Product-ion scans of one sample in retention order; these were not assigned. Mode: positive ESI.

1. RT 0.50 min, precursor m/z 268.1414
46.952 (7), 55.012 (5), 61.985 (5), 73.949 (6), 86.094 (5), 87.098 (7), 94.038 (10), 103.052 (4), 110.035 (5), 110.096 (5), 119.033 (10), 120.078 (6), 121.062 (10), 126.993 (6), 132.100 (5), 136.058 (6), 137.045 (100), 138.048 (11), 138.078 (6), 138.092 (4), 196.892 (7), 224.028 (6)

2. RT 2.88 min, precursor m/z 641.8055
101.067 (13), 136.058 (12), 143.082 (13), 143.116 (19), 152.058 (12), 165.106 (16), 171.075 (29), 171.113 (19), 173.041 (14), 201.121 (14), 229.157 (16), 276.124 (12), 307.143 (15), 313.188 (13), 335.171 (13), 406.042 (13), 417.168 (12), 426.223 (13), 456.188 (12), 463.160 (12), 471.716 (49), 472.221 (33), 472.716 (23), 528.660 (12), 556.752 (100), 557.258 (62), 557.750 (20), 641.807 (19)

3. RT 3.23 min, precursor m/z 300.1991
85.061 (15), 99.041 (16), 102.089 (24), 116.069 (15), 123.115 (45), 128.105 (15), 129.065 (14), 130.062 (15), 134.099 (17), 138.034 (14), 140.007 (15), 143.092 (100), 144.066 (32), 145.048 (36), 152.054 (14), 154.881 (14), 159.065 (50), 162.076 (16), 184.130 (15), 195.094 (15), 202.106 (51), 216.121 (68), 217.123 (25), 227.138 (49), 245.152 (25), 280.178 (14), 284.188 (15), 293.063 (17)

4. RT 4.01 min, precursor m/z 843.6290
185.005 (13), 225.104 (17), 231.078 (16), 306.071 (13), 438.211 (13), 479.860 (15), 497.218 (13), 512.295 (16), 572.572 (13), 610.996 (12), 616.032 (22), 626.631 (14), 645.546 (15), 657.347 (12), 658.315 (12), 674.087 (12), 680.465 (13), 709.992 (12), 734.356 (16), 808.322 (15), 822.182 (19), 826.931 (16), 835.591 (16), 838.864 (17), 839.175 (23), 839.756 (17), 839.900 (19), 843.630 (100)

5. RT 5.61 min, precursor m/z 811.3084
104.106 (11), 184.065 (9), 200.904 (15), 203.099 (8), 232.067 (9), 270.988 (10), 297.785 (13), 409.159 (9), 410.174 (11), 422.197 (11), 425.139 (100), 426.149 (11), 426.197 (11), 427.133 (15), 468.119 (9), 528.957 (9), 534.862 (10), 540.758 (9), 541.318 (10), 541.651 (12), 562.881 (10), 662.053 (10), 667.049 (11), 696.014 (9), 710.198 (9), 725.536 (9), 762.956 (9), 808.446 (9)

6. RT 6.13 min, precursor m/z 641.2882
118.087 (8), 166.040 (7), 169.050 (8), 175.039 (7), 178.063 (8), 185.009 (7), 224.127 (8), 228.263 (11), 232.846 (7), 233.073 (25), 234.076 (9), 264.238 (8), 300.114 (100), 301.115 (8), 302.112 (8), 309.118 (7), 366.784 (7), 367.149 (68), 367.203 (9), 367.652 (55), 368.159 (8), 434.182 (34), 434.692 (30), 434.755 (11), 437.194 (16), 438.197 (8), 513.188 (8), 550.112 (7)

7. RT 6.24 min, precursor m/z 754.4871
113.058 (8), 143.089 (6), 146.977 (6), 169.096 (6), 184.074 (18), 264.108 (7), 287.950 (5), 290.713 (5), 294.907 (6), 338.199 (6), 353.158 (7), 361.279 (5), 369.966 (5), 437.194 (100), 437.266 (6), 438.199 (38), 438.493 (5), 439.204 (8), 453.182 (6), 454.163 (5), 491.177 (6), 548.984 (5), 591.291 (5), 600.739 (5), 603.241 (5), 620.326 (6), 697.484 (6), 701.373 (5)

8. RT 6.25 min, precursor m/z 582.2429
111.040 (11), 120.091 (12), 164.930 (11), 171.113 (9), 209.060 (10), 218.975 (9), 224.064 (9), 247.142 (8), 257.195 (8), 267.153 (9), 288.933 (9), 308.011 (11), 315.882 (14), 323.123 (9), 356.352 (9), 357.140 (11), 357.200 (8), 357.230 (10), 377.185 (9), 391.124 (9), 397.352 (8), 427.186 (9), 432.011 (8), 437.193 (100), 438.186 (21), 456.243 (8), 459.164 (9), 525.224 (11)

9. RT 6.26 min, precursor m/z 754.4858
98.986 (6), 109.099 (7), 127.040 (5), 143.046 (7), 159.105 (4), 163.059 (4), 184.072 (18), 292.345 (5), 311.138 (7), 333.177 (5), 335.215 (4), 357.148 (4), 363.267 (5), 392.297 (4), 401.317 (5), 437.193 (100), 438.197 (25), 440.915 (5), 446.849 (6), 453.161 (5), 460.222 (6), 529.877 (6), 548.114 (7), 617.122 (7), 627.232 (5), 638.172 (5), 693.049 (5), 735.104 (6)

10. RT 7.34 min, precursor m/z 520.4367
104.104 (12), 139.113 (17), 144.080 (11), 149.029 (20), 160.120 (12), 173.067 (14), 181.898 (14), 184.075 (100), 195.002 (9), 210.967 (10), 225.125 (9), 242.134 (14), 242.284 (82), 243.290 (22), 245.086 (9), 271.240 (14), 279.154 (15), 296.900 (9), 301.142 (10), 308.940 (12), 322.298 (8), 323.223 (9), 388.142 (12), 394.390 (11), 418.208 (11), 463.228 (9), 465.233 (9), 476.209 (8)

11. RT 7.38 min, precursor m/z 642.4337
89.057 (13), 93.069 (8), 104.108 (8), 111.043 (9), 120.971 (8), 133.082 (24), 177.108 (17), 184.076 (8), 185.074 (8), 248.999 (8), 290.290 (8), 297.068 (8), 301.143 (61), 302.147 (20), 302.189 (8), 327.217 (8), 364.283 (100), 365.286 (30), 366.258 (20), 366.329 (10), 367.265 (10), 426.218 (10), 459.282 (10), 465.244 (10), 526.289 (13), 576.226 (8), 639.409 (23), 640.411 (15)

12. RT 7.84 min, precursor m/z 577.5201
140.071 (8), 163.150 (9), 184.073 (13), 187.149 (11), 221.222 (11), 228.135 (11), 245.102 (9), 249.906 (8), 261.227 (12), 274.975 (8), 296.331 (8), 317.115 (13), 321.242 (10), 338.205 (10), 341.305 (10), 369.334 (9), 393.206 (10), 414.301 (10), 420.173 (10), 439.345 (17), 445.235 (10), 459.272 (10), 518.335 (11), 533.349 (12), 558.338 (11), 569.307 (9), 575.414 (100), 575.510 (11)

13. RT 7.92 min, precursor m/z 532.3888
95.079 (31), 99.091 (30), 119.087 (26), 127.857 (26), 139.054 (28), 141.983 (33), 145.117 (29), 176.108 (27), 180.007 (24), 184.074 (24), 187.092 (22), 193.097 (30), 247.242 (28), 249.061 (34), 264.269 (38), 265.243 (30), 290.726 (35), 323.130 (22), 339.256 (24), 349.191 (23), 357.238 (29), 365.190 (21), 369.350 (24), 369.404 (32), 389.455 (21), 487.198 (28), 507.410 (26), 532.389 (100)

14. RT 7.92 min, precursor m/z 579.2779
121.030 (20), 133.058 (10), 176.068 (15), 184.167 (7), 207.207 (9), 210.889 (10), 233.025 (10), 233.189 (10), 264.266 (11), 267.153 (11), 295.214 (8), 322.169 (7), 341.140 (9), 383.157 (8), 395.357 (17), 400.075 (10), 420.198 (8), 437.398 (9), 439.342 (11), 445.215 (10), 519.445 (12), 559.302 (8), 561.264 (10), 562.258 (11), 576.412 (9), 576.549 (8), 577.517 (8), 579.276 (100)

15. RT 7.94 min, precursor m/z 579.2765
119.084 (22), 133.063 (9), 135.116 (10), 140.071 (10), 152.035 (11), 175.026 (9), 184.079 (10), 195.205 (13), 201.135 (13), 202.114 (10), 218.053 (9), 227.002 (11), 264.276 (11), 266.248 (11), 369.356 (16), 396.315 (15), 439.340 (15), 465.233 (11), 518.264 (11), 561.268 (17), 563.173 (12), 563.244 (11), 567.318 (12), 575.419 (11), 576.335 (11), 576.408 (31), 577.421 (14), 579.274 (100)

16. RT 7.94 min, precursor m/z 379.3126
118.069 (9), 132.175 (7), 145.041 (9), 149.018 (6), 149.107 (7), 152.908 (7), 154.941 (5), 164.899 (6), 182.053 (9), 182.084 (16), 183.088 (20), 195.097 (9), 195.122 (9), 196.092 (6), 198.967 (6), 253.128 (7), 264.273 (8), 315.200 (6), 336.326 (7), 343.207 (9), 359.350 (8), 360.352 (5), 361.319 (8), 362.427 (5), 363.305 (7), 366.198 (6), 371.229 (8), 379.309 (100)

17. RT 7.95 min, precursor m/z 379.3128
98.982 (9), 136.121 (7), 151.009 (7), 154.978 (4), 182.083 (14), 183.071 (4), 183.093 (7), 183.112 (7), 184.203 (6), 195.090 (16), 202.111 (7), 202.920 (7), 203.104 (6), 223.131 (7), 226.131 (4), 240.272 (4), 253.144 (8), 289.247 (6), 293.199 (9), 295.296 (4), 307.209 (8), 319.119 (6), 334.182 (5), 339.150 (5), 340.869 (5), 359.353 (5), 377.668 (10), 379.311 (100)

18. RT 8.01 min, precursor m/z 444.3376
95.043 (39), 101.057 (46), 110.092 (32), 114.099 (47), 151.009 (41), 189.025 (40), 207.110 (49), 218.199 (35), 231.265 (35), 234.146 (33), 239.133 (50), 247.133 (44), 255.124 (32), 257.195 (35), 265.191 (34), 283.150 (36), 338.926 (40), 358.227 (40), 358.946 (40), 383.352 (43), 384.220 (55), 390.425 (54), 392.749 (31), 404.357 (46), 421.723 (35), 429.251 (49), 442.427 (32), 444.336 (100)

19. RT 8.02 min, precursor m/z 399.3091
95.083 (11), 102.093 (8), 107.086 (9), 112.050 (11), 124.996 (16), 130.057 (9), 136.070 (10), 152.003 (8), 174.148 (7), 174.944 (7), 184.072 (7), 193.001 (8), 206.041 (10), 209.135 (9), 218.115 (8), 226.038 (7), 226.218 (9), 262.183 (7), 278.132 (8), 306.133 (7), 311.159 (8), 321.229 (7), 331.213 (8), 338.210 (11), 339.221 (7), 340.304 (7), 380.307 (9), 399.310 (100)

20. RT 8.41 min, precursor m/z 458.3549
107.080 (12), 137.051 (20), 143.822 (12), 144.082 (13), 145.079 (14), 163.016 (15), 165.073 (12), 168.082 (14), 171.028 (13), 177.062 (16), 235.053 (14), 236.913 (17), 247.202 (14), 261.122 (13), 262.000 (15), 277.850 (19), 287.239 (13), 331.220 (13), 348.160 (20), 357.321 (12), 380.233 (15), 382.347 (12), 397.329 (15), 424.410 (11), 439.338 (13), 455.988 (15), 456.748 (12), 458.352 (100)

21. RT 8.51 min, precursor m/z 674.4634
163.110 (9), 184.073 (32), 185.081 (6), 193.899 (5), 219.172 (8), 241.102 (5), 267.124 (65), 268.127 (13), 323.187 (100), 324.188 (23), 371.263 (6), 379.248 (9), 415.175 (41), 416.174 (12), 433.184 (49), 434.197 (9), 435.196 (7), 471.239 (22), 472.243 (10), 474.371 (5), 489.249 (25), 490.255 (6), 527.301 (30), 528.308 (14), 537.528 (6), 545.313 (15), 619.510 (5), 639.421 (7)

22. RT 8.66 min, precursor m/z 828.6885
70.056 (5), 86.103 (5), 184.073 (100), 185.073 (14), 193.100 (4), 209.221 (5), 431.136 (5), 591.323 (6), 630.610 (7), 631.630 (7), 632.631 (5), 638.233 (4), 648.631 (10), 649.637 (10), 669.393 (6), 687.627 (6), 690.652 (7), 716.456 (5), 727.563 (5), 808.568 (6), 810.684 (14), 810.788 (5), 811.688 (8), 813.693 (7), 824.670 (5), 825.563 (5), 825.643 (5), 826.669 (7)

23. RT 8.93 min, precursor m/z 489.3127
105.065 (10), 107.080 (9), 123.114 (10), 135.116 (13), 153.068 (12), 156.991 (7), 192.088 (10), 194.051 (11), 201.058 (11), 264.283 (11), 278.142 (7), 289.085 (6), 308.266 (6), 313.678 (7), 380.214 (7), 391.337 (6), 401.345 (10), 438.285 (6), 439.347 (8), 440.405 (7), 453.987 (9), 463.246 (7), 475.432 (6), 486.286 (8), 487.273 (7), 487.317 (7), 487.369 (12), 489.314 (100)

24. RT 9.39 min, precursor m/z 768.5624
61.012 (5), 83.089 (5), 97.028 (5), 107.092 (6), 109.076 (5), 120.961 (6), 132.081 (5), 143.103 (5), 146.981 (10), 164.007 (8), 184.074 (100), 185.075 (10), 186.077 (7), 205.101 (8), 228.872 (5), 239.238 (7), 293.237 (5), 341.306 (13), 385.271 (7), 623.506 (7), 624.506 (15), 625.509 (13), 626.518 (7), 627.539 (25), 628.536 (10), 629.546 (5), 723.500 (7), 766.554 (9)

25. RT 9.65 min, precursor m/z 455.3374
86.095 (14), 104.055 (16), 106.048 (10), 107.082 (18), 124.089 (11), 133.095 (15), 133.931 (17), 139.040 (15), 140.059 (17), 153.055 (100), 171.057 (14), 189.124 (13), 199.096 (14), 222.037 (11), 238.243 (11), 240.272 (17), 247.174 (11), 270.246 (12), 295.153 (12), 298.266 (12), 309.335 (13), 316.335 (15), 321.144 (13), 375.250 (14), 394.316 (11), 398.146 (11), 414.311 (14), 435.323 (11)

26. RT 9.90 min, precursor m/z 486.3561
101.058 (8), 129.870 (7), 133.086 (8), 149.018 (7), 167.090 (10), 195.119 (9), 213.138 (7), 223.115 (8), 224.118 (10), 244.097 (6), 256.275 (9), 262.107 (13), 263.100 (15), 263.231 (8), 283.254 (7), 339.121 (7), 343.145 (7), 361.194 (7), 361.346 (7), 367.135 (8), 374.231 (52), 375.229 (21), 426.760 (7), 452.950 (6), 483.363 (8), 483.581 (7), 484.373 (7), 486.359 (100)

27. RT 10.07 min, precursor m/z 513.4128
89.055 (9), 105.071 (10), 154.130 (10), 187.144 (8), 204.089 (7), 249.153 (8), 283.261 (8), 308.329 (7), 318.796 (6), 322.338 (4), 330.320 (5), 338.177 (4), 341.317 (11), 363.790 (5), 370.253 (4), 381.797 (7), 396.850 (7), 397.361 (7), 471.341 (5), 475.311 (6), 510.083 (4), 510.442 (4), 510.496 (6), 511.394 (4), 513.411 (100)

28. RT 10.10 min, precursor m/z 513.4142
118.126 (7), 143.099 (8), 174.088 (4), 195.119 (7), 217.162 (5), 227.203 (7), 228.235 (5), 229.142 (3), 249.166 (5), 267.160 (6), 293.230 (7), 294.334 (5), 329.169 (4), 336.801 (4), 363.806 (5), 368.351 (3), 369.351 (4), 382.816 (4), 436.120 (9), 452.177 (5), 458.122 (5), 460.154 (4), 482.760 (3), 485.993 (5), 492.456 (4), 494.346 (5), 496.744 (6), 513.414 (100)

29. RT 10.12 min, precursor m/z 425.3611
119.083 (9), 121.082 (12), 149.015 (8), 150.027 (13), 160.002 (12), 162.998 (8), 164.083 (8), 172.991 (7), 182.894 (14), 184.072 (10), 197.135 (6), 205.181 (9), 210.926 (7), 211.048 (9), 211.155 (11), 222.123 (6), 297.171 (12), 311.292 (9), 323.753 (10), 329.125 (6), 337.720 (14), 391.357 (10), 393.388 (8), 422.287 (5), 422.385 (8), 423.444 (8), 423.775 (9), 425.363 (100)

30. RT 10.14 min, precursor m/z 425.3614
81.067 (11), 107.082 (14), 121.065 (13), 124.998 (12), 153.046 (11), 171.994 (12), 184.071 (9), 187.025 (9), 197.012 (12), 274.218 (8), 328.163 (10), 337.191 (11), 349.203 (11), 423.293 (9), 423.379 (10), 425.362 (100)

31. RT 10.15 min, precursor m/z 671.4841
77.036 (14), 101.066 (11), 102.069 (13), 161.098 (11), 211.071 (11), 214.190 (10), 230.163 (14), 248.131 (12), 251.082 (11), 264.269 (20), 265.137 (10), 276.130 (11), 277.135 (11), 294.137 (51), 295.133 (12), 307.159 (10), 311.155 (15), 311.285 (14), 332.259 (18), 340.293 (11), 341.009 (11), 351.197 (12), 359.225 (11), 391.245 (11), 522.399 (11), 610.538 (12), 669.547 (10), 671.481 (100)

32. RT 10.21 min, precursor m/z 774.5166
83.080 (4), 95.081 (4), 101.076 (4), 133.061 (4), 133.102 (4), 133.166 (4), 171.031 (5), 184.073 (100), 185.076 (11), 239.158 (4), 277.109 (4), 295.121 (7), 308.891 (4), 327.210 (4), 352.183 (5), 367.245 (4), 369.198 (4), 387.280 (4), 591.558 (4), 597.477 (6), 633.580 (7), 718.465 (4), 721.483 (4), 770.495 (4), 771.616 (4), 772.507 (5), 772.572 (6), 774.516 (15)

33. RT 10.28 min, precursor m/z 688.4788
80.112 (11), 184.075 (13), 200.127 (12), 205.085 (34), 223.098 (19), 233.079 (23), 251.089 (70), 251.985 (12), 252.089 (19), 268.935 (11), 269.101 (55), 270.106 (10), 279.158 (11), 290.223 (11), 308.150 (25), 309.158 (12), 325.166 (19), 540.487 (11), 576.344 (11), 579.314 (14), 628.452 (26), 631.413 (12), 632.423 (12), 648.657 (10), 673.613 (11), 685.452 (10), 686.461 (29), 688.474 (100)

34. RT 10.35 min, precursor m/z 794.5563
83.084 (12), 85.034 (15), 97.096 (12), 117.088 (10), 125.129 (10), 126.000 (10), 132.101 (13), 146.986 (11), 151.146 (10), 171.108 (11), 184.072 (100), 210.049 (10), 307.306 (11), 345.154 (12), 355.279 (11), 605.526 (12), 611.455 (17), 623.494 (11), 652.533 (16), 653.543 (23), 654.566 (16), 655.569 (10), 666.477 (19), 725.553 (19), 726.554 (12), 735.488 (12), 780.568 (16), 792.554 (15)

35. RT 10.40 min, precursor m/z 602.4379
83.066 (12), 105.065 (12), 123.074 (12), 133.063 (11), 143.049 (12), 150.085 (12), 151.072 (22), 166.083 (10), 177.078 (11), 179.072 (27), 189.048 (11), 205.198 (10), 207.065 (36), 224.925 (11), 225.076 (100), 226.077 (12), 237.106 (11), 245.723 (12), 281.136 (15), 303.122 (11), 321.125 (12), 490.312 (23), 493.278 (27), 545.375 (38), 546.382 (18), 548.463 (12), 600.480 (12), 602.436 (62)

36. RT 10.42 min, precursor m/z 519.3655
83.082 (15), 84.051 (17), 120.082 (14), 149.129 (11), 155.086 (14), 166.083 (11), 181.050 (13), 182.056 (14), 195.000 (12), 208.129 (19), 250.252 (15), 251.045 (13), 264.147 (11), 264.273 (15), 295.121 (47), 296.109 (11), 347.125 (12), 363.206 (16), 403.406 (12), 407.239 (100), 408.245 (20), 422.389 (13), 463.301 (11), 504.509 (16), 516.346 (13), 516.532 (12), 517.752 (11), 519.364 (98)

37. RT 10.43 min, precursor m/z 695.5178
183.147 (7), 224.088 (7), 233.092 (8), 243.146 (6), 246.153 (13), 256.132 (19), 274.141 (13), 276.133 (6), 282.281 (7), 289.159 (6), 292.158 (11), 302.140 (24), 302.209 (7), 309.285 (8), 311.294 (15), 320.148 (100), 320.214 (7), 321.151 (19), 322.158 (8), 363.210 (12), 376.210 (11), 392.265 (7), 480.321 (7), 506.318 (7), 594.514 (7), 692.431 (7), 693.524 (13), 693.661 (7)

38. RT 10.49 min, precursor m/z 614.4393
87.043 (6), 121.060 (5), 136.009 (5), 146.859 (6), 156.063 (5), 165.093 (5), 174.965 (5), 177.165 (6), 181.046 (4), 212.161 (6), 221.078 (6), 228.096 (6), 254.100 (4), 258.063 (5), 277.147 (5), 282.284 (6), 311.260 (5), 332.020 (6), 339.285 (5), 360.850 (4), 372.175 (5), 390.199 (8), 428.235 (6), 502.320 (26), 502.403 (5), 503.317 (7), 611.530 (5), 614.437 (100)

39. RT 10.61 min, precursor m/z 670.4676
97.867 (15), 119.082 (100), 120.089 (14), 124.073 (15), 129.050 (23), 151.146 (12), 166.091 (16), 177.112 (13), 252.273 (14), 257.262 (12), 262.943 (12), 264.269 (20), 265.272 (12), 282.282 (18), 300.290 (13), 311.288 (33), 319.222 (17), 326.296 (14), 339.291 (19), 353.255 (15), 493.387 (18), 533.327 (13), 537.536 (12), 560.520 (13), 566.513 (14), 654.452 (23), 667.589 (14), 668.594 (17)

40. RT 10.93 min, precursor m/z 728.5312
121.098 (18), 135.149 (17), 175.128 (16), 184.074 (28), 191.073 (17), 228.086 (17), 233.081 (22), 235.094 (47), 279.084 (100), 280.090 (16), 297.099 (55), 298.101 (36), 317.141 (16), 336.145 (21), 340.304 (17), 353.158 (40), 354.162 (20), 392.211 (20), 542.491 (27), 555.399 (23), 556.420 (18), 589.523 (20), 591.548 (24), 666.479 (29), 666.535 (21), 667.500 (22), 725.544 (28), 726.631 (18)

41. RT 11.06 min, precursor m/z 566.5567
79.050 (12), 82.069 (11), 104.112 (10), 107.082 (12), 112.124 (12), 158.115 (13), 168.039 (12), 197.177 (11), 224.238 (12), 236.235 (13), 252.270 (34), 264.270 (100), 265.273 (57), 274.986 (12), 282.280 (46), 283.289 (31), 284.303 (11), 310.310 (26), 311.318 (13), 327.342 (34), 328.297 (12), 328.341 (11), 368.340 (11), 393.062 (11), 403.859 (14), 479.421 (15), 531.321 (16), 560.099 (14)

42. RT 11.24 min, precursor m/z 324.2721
99.011 (9), 107.059 (9), 110.144 (9), 112.019 (12), 112.036 (10), 114.016 (8), 116.097 (11), 126.036 (11), 140.052 (10), 148.066 (9), 148.092 (13), 167.120 (13), 168.080 (11), 238.221 (8), 239.100 (8), 240.130 (13), 243.919 (8), 266.135 (5), 268.178 (9), 276.124 (7), 280.165 (8), 282.155 (10), 285.164 (7), 309.114 (5), 322.259 (7), 324.273 (100)

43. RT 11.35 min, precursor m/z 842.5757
117.091 (11), 124.998 (12), 165.117 (10), 184.103 (11), 200.099 (10), 300.159 (11), 337.239 (12), 346.167 (23), 348.183 (13), 364.175 (23), 365.189 (16), 423.163 (10), 519.429 (10), 537.252 (12), 537.363 (10), 563.524 (10), 603.541 (12), 609.405 (10), 780.542 (16), 781.550 (16), 782.557 (20), 783.555 (15), 783.982 (10), 788.526 (16), 793.993 (11), 817.220 (10), 839.644 (11), 842.579 (100)

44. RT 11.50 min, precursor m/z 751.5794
110.065 (10), 117.102 (11), 120.968 (12), 133.086 (11), 174.059 (10), 184.073 (30), 213.161 (11), 214.135 (11), 216.920 (11), 252.095 (14), 253.081 (10), 274.146 (18), 292.159 (11), 302.139 (16), 320.150 (100), 321.160 (23), 338.157 (15), 361.287 (12), 386.133 (11), 619.375 (12), 619.822 (13), 650.534 (13), 709.387 (22), 710.381 (11), 711.385 (20), 748.481 (13), 748.527 (12), 749.532 (12)

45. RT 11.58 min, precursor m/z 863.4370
87.051 (7), 95.044 (8), 119.083 (23), 125.087 (6), 133.092 (6), 135.078 (12), 185.099 (11), 303.835 (8), 311.256 (6), 349.146 (7), 413.217 (11), 415.221 (6), 427.253 (16), 428.249 (15), 429.253 (18), 430.246 (9), 437.252 (6), 504.365 (6), 541.275 (6), 549.487 (8), 574.301 (6), 574.333 (9), 575.318 (6), 603.543 (8), 696.516 (6), 843.449 (10), 861.566 (6), 863.437 (100)

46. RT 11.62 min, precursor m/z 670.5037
109.070 (7), 137.006 (6), 165.093 (6), 177.128 (5), 204.149 (6), 206.147 (8), 243.227 (5), 256.129 (6), 280.788 (6), 299.314 (7), 308.235 (7), 333.203 (8), 446.248 (7), 447.253 (9), 558.377 (11), 559.454 (6), 560.397 (7), 596.558 (8), 610.372 (5), 616.610 (6), 629.402 (7), 629.525 (8), 652.484 (7), 662.259 (6), 667.399 (6), 667.564 (6), 668.593 (8), 670.503 (100)

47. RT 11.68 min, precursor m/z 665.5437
77.088 (17), 107.137 (15), 121.062 (26), 138.930 (15), 147.113 (15), 174.125 (15), 177.125 (13), 178.124 (14), 181.043 (14), 204.136 (100), 205.142 (13), 220.139 (13), 232.124 (13), 248.129 (26), 250.138 (13), 266.147 (15), 276.122 (67), 276.169 (18), 277.129 (27), 278.129 (14), 294.130 (25), 311.289 (17), 311.333 (17), 503.522 (14), 558.366 (22), 639.316 (14), 662.519 (13), 662.584 (15)

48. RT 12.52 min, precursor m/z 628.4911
90.020 (9), 164.030 (12), 169.938 (15), 241.179 (11), 248.119 (11), 252.206 (11), 266.284 (9), 311.271 (13), 313.273 (12), 325.006 (12), 356.285 (10), 423.366 (9), 514.335 (11), 518.454 (14), 538.376 (14), 542.503 (11), 544.602 (14), 560.503 (100), 561.510 (71), 561.560 (12), 561.595 (12), 562.470 (11), 562.528 (16), 563.514 (10), 612.598 (9), 626.337 (14), 626.466 (12), 626.685 (11)

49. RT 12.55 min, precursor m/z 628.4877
141.162 (6), 176.066 (6), 178.113 (8), 212.998 (7), 230.978 (5), 239.075 (8), 253.065 (7), 255.868 (7), 306.039 (5), 319.261 (8), 322.145 (7), 329.237 (6), 381.296 (5), 440.372 (6), 443.925 (9), 449.369 (7), 484.486 (7), 542.516 (6), 560.502 (100), 560.699 (7), 560.841 (7), 561.363 (5), 561.505 (34), 562.510 (6), 585.553 (6), 624.611 (6), 625.302 (7), 626.635 (7)

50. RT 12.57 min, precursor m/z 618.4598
80.944 (18), 82.944 (14), 109.103 (15), 133.083 (14), 149.066 (18), 151.149 (14), 177.109 (19), 247.167 (20), 264.270 (16), 269.002 (18), 344.896 (21), 347.025 (15), 358.061 (22), 401.400 (17), 405.993 (14), 483.379 (15), 487.330 (13), 515.525 (16), 550.336 (14), 555.224 (15), 560.505 (100), 561.507 (25), 563.503 (20), 615.425 (16), 615.572 (39), 616.135 (14), 616.258 (14), 616.592 (22)

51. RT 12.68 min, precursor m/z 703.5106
86.091 (4), 97.061 (4), 145.057 (4), 145.088 (4), 181.043 (6), 184.072 (33), 185.075 (4), 208.135 (4), 209.081 (6), 235.056 (4), 253.069 (5), 255.072 (4), 263.988 (4), 279.187 (4), 304.154 (4), 355.069 (4), 383.277 (4), 446.273 (4), 479.260 (6), 495.167 (4), 538.601 (4), 542.547 (4), 560.494 (5), 563.389 (4), 591.381 (16), 592.390 (8), 700.595 (6), 703.508 (100)

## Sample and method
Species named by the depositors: Homo sapiens
Instrument: maXis
Preparation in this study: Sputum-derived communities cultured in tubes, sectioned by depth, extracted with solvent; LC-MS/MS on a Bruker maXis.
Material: sputum culture section
Project: 3D WinCF Tubes
MassIVE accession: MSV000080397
